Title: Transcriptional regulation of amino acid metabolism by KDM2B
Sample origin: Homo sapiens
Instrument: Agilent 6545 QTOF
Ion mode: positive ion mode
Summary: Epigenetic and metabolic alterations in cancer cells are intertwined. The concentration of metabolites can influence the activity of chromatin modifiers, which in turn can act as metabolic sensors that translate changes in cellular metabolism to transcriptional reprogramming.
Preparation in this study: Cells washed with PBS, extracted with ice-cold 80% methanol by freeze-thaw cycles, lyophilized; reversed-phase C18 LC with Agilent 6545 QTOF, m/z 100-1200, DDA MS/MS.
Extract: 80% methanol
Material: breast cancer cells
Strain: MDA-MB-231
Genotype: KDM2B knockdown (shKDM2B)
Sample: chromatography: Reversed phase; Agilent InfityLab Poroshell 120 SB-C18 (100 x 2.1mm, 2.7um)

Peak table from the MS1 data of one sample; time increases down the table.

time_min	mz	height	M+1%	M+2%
1.51	212.1121	2.9e5	-	-
1.51	227.0632	2.6e5	-	-
1.51	257.9777	1.7e5	-	-
1.51	143.1064	1.6e5	-	-
1.51	235.1688	1.4e5	-	-
1.53	208.0268	3.8e5	-	-
1.53	254.5884	2.0e5	-	-
1.53	225.0357	1.4e5	-	-
1.54	196.0729	7.8e5	-	-
1.54	179.0631	6.7e5	-	-
1.54	695.1315	2.4e5	-	-
1.54	490.0100	2.3e5	-	-
1.54	464.3720	1.8e5	-	-
1.54	251.0687	1.8e5	-	-
1.54	197.0526	1.5e5	-	-
1.55	361.1819	1.3e6	14	-
1.55	322.1057	4.0e5	-	-
1.55	357.3536	3.8e5	28	-
1.55	245.0759	3.3e5	-	-
1.55	468.0292	3.1e5	-	-
1.55	246.1438	2.4e5	-	-
1.55	173.0915	2.3e5	-	-
1.55	260.1959	2.2e5	-	-
1.55	267.0582	2.2e5	-	-
1.55	158.0960	2.1e5	-	-
1.55	167.9712	1.9e5	-	-
1.55	267.2673	1.8e5	-	-
1.55	113.0598	1.7e5	-	-
1.56	226.1042	6.4e5	-	-
1.56	255.0943	2.5e5	-	-
1.56	612.0709	2.0e5	-	-
1.57	190.9920	5.3e5	-	-
1.57	590.0896	4.7e5	25	-
1.57	230.1126	3.2e5	-	-
1.57	95.0857	2.2e5	-	-
1.57	257.1466	2.2e5	-	-
1.57	192.1591	1.9e5	-	-
1.57	298.0242	1.5e5	-	-
1.57	412.0412	1.5e5	-	-
1.58	235.1643	1.1e6	-	-
1.58	360.0827	6.2e5	-	-
1.58	220.0080	2.1e5	-	-
1.58	218.0104	2.0e5	-	-
1.58	282.0080	1.7e5	-	-
1.59	219.1334	1.2e6	11	-
1.59	150.9684	9.0e5	-	-
1.59	132.9580	7.2e5	-	-
1.59	374.0417	4.9e5	-	-
1.59	134.9962	3.3e5	-	-
1.59	615.9702	2.0e5	-	-
1.59	172.9765	2.0e5	-	-
1.59	149.0958	1.8e5	-	-
1.59	131.0529	1.7e5	-	-
1.59	148.9755	1.5e5	-	-
1.61	306.1652	6.6e5	-	-
1.61	178.0858	4.9e5	-	-
1.61	196.0023	4.4e5	-	-
1.61	172.1519	3.9e5	-	-
1.61	386.0465	3.3e5	-	-
1.61	227.0422	3.1e5	-	-
1.61	288.1951	2.6e5	24	-
1.62	120.0654	1.1e6	-	-
1.62	148.0962	9.0e5	-	-
1.62	708.0777	7.9e5	-	-
1.62	359.5203	4.3e5	-	-
1.62	234.1443	3.4e5	-	-
1.62	542.0687	3.1e5	-	-
1.62	359.0167	3.0e5	-	-
1.62	191.1455	3.0e5	-	-
1.62	351.5346	2.6e5	-	-
1.62	762.0929	2.1e5	-	-
1.62	718.0332	1.8e5	-	-
1.62	246.1079	1.8e5	-	-
1.63	352.0542	1.1e6	-	-
1.63	228.0972	6.8e5	-	-
1.63	158.1171	4.9e5	-	-
1.63	691.0731	2.4e5	-	-
1.63	696.1408	2.0e5	-	-
1.63	185.0760	1.9e5	-	-
1.63	157.1220	1.7e5	-	-
1.64	993.1807	7.8e5	-	-
1.64	513.0630	3.6e5	-	-
1.64	143.0335	3.1e5	-	-
1.64	215.0806	2.6e5	-	-
1.64	671.1487	2.5e5	-	-
1.65	346.0452	1.3e6	-	-
1.65	946.7286	5.5e5	78	-
1.65	307.0825	4.5e5	-	-
1.65	1100.2707	4.0e5	76	-
1.65	659.1375	3.6e5	-	-
1.65	354.0945	3.5e5	-	-
1.65	208.0812	2.7e5	-	-
1.65	321.0858	2.7e5	-	-
1.65	199.1798	2.6e5	-	-
1.65	376.0380	1.7e5	-	-
1.65	867.9975	1.6e5	-	-
1.66	162.0216	7.1e5	-	-
1.66	647.1625	6.9e5	-	-
1.66	944.2367	4.7e5	36	-
1.66	1075.7999	3.8e5	144	-
1.66	245.0585	3.8e5	-	-
1.66	142.0318	3.5e5	-	-
1.66	1087.7911	3.2e5	-	-
1.66	322.0699	3.2e5	-	-
1.66	933.2489	3.2e5	-	-
1.66	540.1604	3.1e5	-	-
1.66	1086.7872	2.7e5	-	-
1.66	173.0904	2.5e5	-	-
1.66	408.0158	2.5e5	-	-
1.66	269.2833	2.4e5	-	-
1.66	653.1231	2.2e5	-	-
1.66	274.1033	2.1e5	-	-
1.66	491.1559	2.0e5	-	-
1.66	933.7500	1.8e5	-	-
1.67	669.0919	5.1e5	26	-
1.67	645.1478	4.2e5	-	-
1.67	361.0011	3.4e5	-	-
1.67	393.0279	2.8e5	-	-
1.67	356.0743	2.6e5	-	-
1.67	1077.3013	2.4e5	-	-
1.67	181.0439	2.1e5	-	-
1.67	631.1684	1.8e5	-	-
1.69	639.1517	4.8e5	33	-
1.69	668.0844	4.1e5	-	-
1.69	205.0636	3.5e5	-	-
1.69	247.1397	2.7e5	-	-
1.69	976.1745	1.8e5	-	-
1.69	975.1660	1.7e5	-	-
1.69	508.1702	1.6e5	-	-
1.70	134.0444	1.1e6	-	-
1.70	288.2020	1.1e6	-	-
1.70	198.0369	9.5e5	-	-
1.70	158.0443	7.8e5	-	-
1.70	395.4052	5.3e5	-	-
1.70	362.0096	4.9e5	-	-
1.70	113.0212	2.9e5	-	-
1.70	292.0752	2.5e5	-	-
1.70	815.0836	2.5e5	-	-
1.70	144.6047	2.3e5	-	-
1.70	451.0327	2.0e5	-	-
1.70	169.1218	1.4e5	-	-
1.71	251.0687	1.3e6	-	-
1.71	221.9816	1.1e6	-	-
1.71	190.9632	8.6e5	-	-
1.71	207.9658	4.4e5	-	-
1.71	233.9813	3.7e5	-	-
1.71	650.9443	2.0e5	-	-
1.71	189.9555	1.6e5	-	-
1.71	392.0414	1.6e5	-	-
1.72	412.1367	3.3e5	-	-
1.72	231.0965	3.0e5	-	-
1.72	379.1272	2.7e5	-	-
1.72	473.1358	2.1e5	-	-
1.72	325.1057	1.5e5	-	-
1.73	101.0034	5.0e5	-	-
1.73	155.1061	1.8e5	-	-
1.74	241.0789	1.1e6	9	-
1.74	187.1257	6.5e5	-	-
1.74	168.0486	6.0e5	-	-
1.74	368.1478	5.9e5	-	-
1.74	80.0250	4.4e5	-	-
1.74	157.0347	4.1e5	-	-
1.74	282.1189	3.2e5	-	-
1.74	302.1201	3.0e5	-	-
1.74	131.0336	2.2e5	-	-
1.74	257.0525	1.6e5	-	-
1.75	188.0345	1.2e6	-	-
1.75	169.0349	6.5e5	-	-
1.75	365.1118	3.1e5	-	-
1.75	111.0441	2.0e5	-	-
1.75	229.1539	1.9e5	-	-
1.75	248.9743	1.8e5	-	-
1.75	615.9704	1.7e5	28	-
1.75	235.1685	1.6e5	-	-
1.77	264.1545	3.0e5	-	-
1.77	509.0059	1.9e5	-	-
1.78	180.0684	9.4e5	-	-
1.78	225.6220	3.2e5	-	-
1.78	278.1160	3.0e5	-	-
1.78	196.1802	2.0e5	-	-
1.78	450.2362	1.7e5	-	-
1.79	167.0560	7.8e5	-	-
1.79	144.6048	1.7e5	-	-
1.79	233.1123	1.5e5	-	-
1.80	236.9972	7.1e5	-	-
1.80	322.1054	6.6e5	11	-
1.80	405.2079	6.5e5	-	-
1.80	431.4466	4.7e5	-	-
1.80	276.1002	4.3e5	-	-
1.80	224.6139	3.1e5	-	-
1.80	429.0238	2.7e5	-	-
1.80	294.1103	2.7e5	-	-
1.80	201.0861	2.4e5	-	-
1.80	327.0071	2.3e5	-	-
1.80	464.3720	1.9e5	33	-
1.80	422.0343	1.7e5	-	-
1.80	281.9212	1.5e5	-	-
1.81	250.0368	1.3e6	-	-
1.81	139.0023	1.2e6	-	-
1.81	407.0418	8.5e5	12	-
1.81	291.9504	6.2e5	-	-
1.81	157.0127	5.6e5	-	-
1.81	111.0076	4.8e5	-	-
1.81	344.0903	4.5e5	17	-
1.81	160.1438	4.2e5	-	-
1.81	292.9588	3.7e5	-	-
1.81	230.9890	3.6e5	-	-
1.81	238.0910	3.5e5	-	-
1.81	444.0308	2.8e5	12	-
1.81	276.9856	2.6e5	-	-
1.81	437.9720	2.3e5	-	-
1.81	158.0960	1.7e5	-	-
1.81	438.9786	1.5e5	-	-
1.82	110.0601	2.1e5	-	-
1.82	323.9762	1.8e5	-	-
1.82	109.1013	1.6e5	-	-
1.82	157.1220	1.6e5	-	-
1.84	155.0811	4.3e5	-	-
1.84	119.0854	4.1e5	-	-
1.84	304.1128	3.7e5	11	-
1.84	291.0816	3.5e5	-	-
1.84	245.0758	2.7e5	-	-
1.84	174.1273	2.5e5	-	-
1.84	281.1159	2.1e5	-	-
1.85	267.1003	1.3e6	-	-
1.85	478.1282	1.7e5	29	-
1.85	251.0854	1.7e5	-	-
1.86	248.1483	5.9e5	-	-
1.86	161.9690	1.9e5	-	-
1.87	523.0535	2.1e5	-	-
1.87	524.0615	2.0e5	-	-
1.87	514.1065	1.5e5	24	-
1.88	436.1481	4.4e5	16	-
1.88	173.0282	2.9e5	-	-
1.88	152.9687	1.6e5	-	-
1.89	606.9185	5.3e5	-	-
1.89	134.0597	4.8e5	-	-
1.89	154.0858	4.0e5	-	-
1.89	590.4765	3.5e5	42	9
1.89	118.9789	3.4e5	-	-
1.89	84.9601	2.9e5	-	-
1.89	162.9683	2.4e5	-	-
1.89	223.0739	2.0e5	-	-
1.89	209.0959	1.9e5	-	-
1.89	195.0809	1.7e5	-	-
1.91	328.1054	1.3e6	12	-
1.91	310.0948	8.9e5	14	-
1.91	167.9712	3.8e5	-	-
1.91	186.0578	3.0e5	-	-
1.91	187.0073	2.8e5	-	-
1.91	337.1594	2.0e5	-	-
1.91	233.1126	1.5e5	-	-
1.92	202.1796	3.4e5	-	-
1.92	158.1535	3.3e5	-	-
1.92	278.5719	3.2e5	-	-
1.93	124.0967	4.7e5	-	-
1.93	107.0703	2.7e5	-	-
1.94	149.0956	1.6e5	-	-
1.94	256.0805	1.6e5	-	-
1.94	423.1176	1.5e5	-	-
1.95	314.0835	1.2e6	-	-
1.95	96.0422	5.8e5	-	-
1.95	205.0026	2.6e5	-	-
1.95	129.1024	2.6e5	-	-
1.95	163.0595	1.6e5	-	-
1.95	284.0233	1.5e5	-	-
1.96	440.0955	3.5e5	-	-
1.96	313.0109	1.8e5	-	-
1.96	247.9846	1.4e5	-	-
1.98	229.9737	1.1e6	6	-
1.98	260.9920	1.1e6	-	-
1.98	797.2440	6.2e5	36	-
1.98	359.0159	5.9e5	15	-
1.98	274.9713	4.9e5	8	-
1.98	410.1164	4.7e5	-	-
1.98	404.0137	4.4e5	-	-
1.98	232.0122	3.4e5	-	-
1.98	303.0558	3.2e5	-	-
1.98	343.0444	3.0e5	-	-
1.98	358.0084	2.8e5	-	-
1.98	262.0007	2.7e5	-	-
1.98	523.9974	2.1e5	-	-
1.98	442.0529	2.0e5	-	-
1.98	246.0277	1.8e5	-	-
1.98	539.1599	1.8e5	-	-
1.98	396.4079	1.8e5	-	-
1.98	390.0341	1.7e5	-	-
1.98	348.9872	1.6e5	-	-
1.98	246.9766	1.6e5	-	-
1.98	813.2164	1.5e5	-	-
1.98	393.9852	1.4e5	-	-
1.98	360.1395	1.4e5	-	-
1.99	233.9697	1.4e5	-	-
2.00	139.0498	4.9e5	-	-
2.00	209.1384	3.2e5	30	-
2.00	417.2703	1.6e5	-	-
2.01	184.0575	5.5e5	-	-
2.01	144.0651	3.9e5	-	-
2.02	204.1338	3.4e5	-	-
2.02	207.1334	1.9e5	-	-
2.02	148.9757	1.7e5	-	-
2.03	446.0837	4.7e5	-	-
2.03	334.0492	2.2e5	-	-
2.03	181.0525	1.7e5	-	-
2.05	178.0857	2.0e5	-	-
2.05	209.9814	1.9e5	-	-
2.05	265.1110	1.6e5	-	-
2.05	602.1851	1.6e5	33	-
2.07	380.1112	2.7e5	-	-
2.07	85.0288	2.0e5	-	-
2.07	322.1057	2.0e5	-	-
2.07	205.0635	1.7e5	-	-
2.08	635.1404	1.2e6	24	8
2.08	148.0600	9.9e5	-	-
2.08	228.0262	9.3e5	8	-
2.08	334.0416	7.2e5	34	-
2.08	666.0686	5.2e5	-	-
2.08	338.1006	4.8e5	-	-
2.08	667.0774	4.4e5	26	31
2.08	184.0729	4.1e5	-	-
2.08	639.6151	3.4e5	100	-
2.08	333.5370	2.9e5	-	-
2.08	340.0793	2.4e5	-	-
2.08	379.1344	2.3e5	-	-
2.08	297.1081	2.3e5	-	-
2.08	289.9956	1.9e5	-	-
2.08	288.9870	1.9e5	-	-
2.08	276.1177	1.8e5	-	-
2.08	587.0357	1.8e5	39	-
2.08	919.2344	1.7e5	83	-
2.08	306.1293	1.5e5	-	-
2.08	484.1163	1.5e5	-	-
2.09	429.1163	8.3e5	34	-
2.09	153.0403	6.4e5	-	-
2.09	326.0557	5.8e5	23	-
2.09	309.0935	2.9e5	-	-
2.09	335.0418	2.5e5	32	-
2.09	251.1234	2.0e5	-	-
2.09	324.0851	1.9e5	-	-
2.09	336.0390	1.5e5	24	-
2.09	651.1060	1.4e5	57	-
2.10	118.1227	9.7e5	-	-
2.10	267.0583	6.3e5	-	-
2.10	248.1486	3.2e5	-	-
2.10	364.1168	2.0e5	-	-
2.12	250.0369	5.4e5	-	-
2.12	408.1973	5.3e5	-	-
2.12	248.0307	3.2e5	-	-
2.12	266.0418	1.7e5	-	-
2.14	232.0242	2.1e5	-	-
2.15	348.1395	2.4e5	-	-
2.16	118.0861	7.0e5	-	-
2.16	89.0793	2.0e5	-	-
2.17	344.0572	1.2e6	12	-
2.17	267.1440	1.1e6	-	-
2.17	304.0651	2.8e5	-	-
2.17	237.0898	2.7e5	15	-
2.17	420.9929	1.4e5	-	-
2.19	164.9842	1.2e6	-	-
2.19	181.9868	1.1e6	-	-
2.19	133.0791	9.7e5	-	-
2.19	249.0534	2.7e5	-	-
2.19	221.0948	1.8e5	-	-
2.19	301.0515	1.6e5	-	-
2.20	277.0842	3.2e5	14	-
2.20	295.0948	2.9e5	10	-
2.20	205.1179	2.1e5	-	-
2.21	104.1071	4.4e5	-	-
2.21	89.0713	2.4e5	-	-
2.21	148.9758	1.9e5	-	-
2.22	120.9807	4.3e5	-	-
2.22	194.1170	3.6e5	-	-
2.23	185.1642	4.9e5	-	-
2.25	161.9808	2.0e5	-	-
2.25	290.1341	1.8e5	-	-
2.26	305.0973	5.3e5	13	-
2.26	269.1599	4.0e5	-	-
2.26	586.1532	1.6e5	30	-
2.26	108.9582	1.5e5	-	-
2.27	383.1125	1.1e6	14	-
2.27	303.1838	2.5e5	-	-
2.27	283.2624	2.4e5	-	-
2.27	407.1095	2.0e5	-	-
2.27	151.0751	1.7e5	-	-
2.27	486.1714	1.7e5	-	-
2.27	342.0721	1.6e5	-	-
2.28	121.0647	5.8e5	-	-
2.28	266.0327	5.1e5	10	-
2.28	313.0238	5.0e5	10	-
2.28	220.0363	3.6e5	-	-
2.28	462.0708	3.2e5	-	-
2.28	327.0021	2.4e5	-	-
2.28	227.1380	2.4e5	-	-
2.28	241.1539	2.2e5	-	-
2.28	463.0773	2.0e5	-	-
2.28	111.0440	1.7e5	-	-
2.28	109.0649	1.6e5	-	-
2.28	299.0075	1.6e5	-	-
2.28	597.1394	1.6e5	-	-
2.29	282.0047	7.4e5	11	34
